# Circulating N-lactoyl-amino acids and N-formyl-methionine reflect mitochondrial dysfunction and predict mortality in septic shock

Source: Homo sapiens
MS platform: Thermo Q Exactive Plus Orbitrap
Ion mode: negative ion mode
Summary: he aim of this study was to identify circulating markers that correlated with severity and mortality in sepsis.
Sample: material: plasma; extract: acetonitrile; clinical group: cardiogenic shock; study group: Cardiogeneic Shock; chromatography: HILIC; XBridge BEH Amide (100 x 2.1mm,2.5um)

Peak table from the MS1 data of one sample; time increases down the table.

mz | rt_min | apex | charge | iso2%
132.075 | 2.93 | 9.5e4 | - | -
217.089 | 2.93 | 6.1e4 | - | -
227.054 | 2.93 | 4.8e4 | - | -
967.202 | 2.93 | 4.7e4 | - | -
165.019 | 2.93 | 2.9e4 | - | -
166.994 | 2.93 | 2.4e4 | - | -
185.155 | 2.93 | 2.2e4 | - | -
91.030 | 2.95 | 2.3e5 | - | -
330.110 | 2.95 | 1.4e5 | - | -
117.060 | 2.95 | 1.4e5 | - | -
373.127 | 2.95 | 1.2e5 | - | -
246.110 | 2.95 | 1.1e5 | - | -
989.188 | 2.95 | 7.6e4 | - | -
199.059 | 2.95 | 7.6e4 | - | -
90.022 | 2.95 | 7.0e4 | - | -
125.024 | 2.95 | 5.0e4 | - | -
219.124 | 2.95 | 4.6e4 | - | -
282.252 | 2.95 | 3.4e4 | - | -
257.150 | 2.95 | 3.2e4 | - | -
211.098 | 2.95 | 3.1e4 | - | -
817.580 | 2.95 | 2.9e4 | - | -
465.089 | 2.95 | 2.6e4 | - | -
364.160 | 2.95 | 2.6e4 | - | -
212.129 | 2.95 | 2.5e4 | - | -
191.015 | 2.95 | 2.5e4 | - | -
355.091 | 2.97 | 4.8e5 | 1 | -
134.061 | 2.97 | 4.6e5 | - | -
245.218 | 2.97 | 1.9e5 | - | -
172.022 | 2.97 | 8.7e4 | - | -
133.051 | 2.97 | 5.8e4 | - | -
759.276 | 2.97 | 4.2e4 | - | -
79.957 | 2.97 | 4.2e4 | - | -
623.174 | 2.97 | 2.7e4 | - | -
129.031 | 2.97 | 2.7e4 | - | -
151.061 | 2.99 | 4.9e5 | - | -
529.150 | 2.99 | 3.5e5 | 1 | 9
781.258 | 2.99 | 2.4e5 | 1 | 14
527.190 | 2.99 | 9.0e4 | - | -
797.232 | 2.99 | 7.8e4 | - | -
371.065 | 2.99 | 7.2e4 | - | -
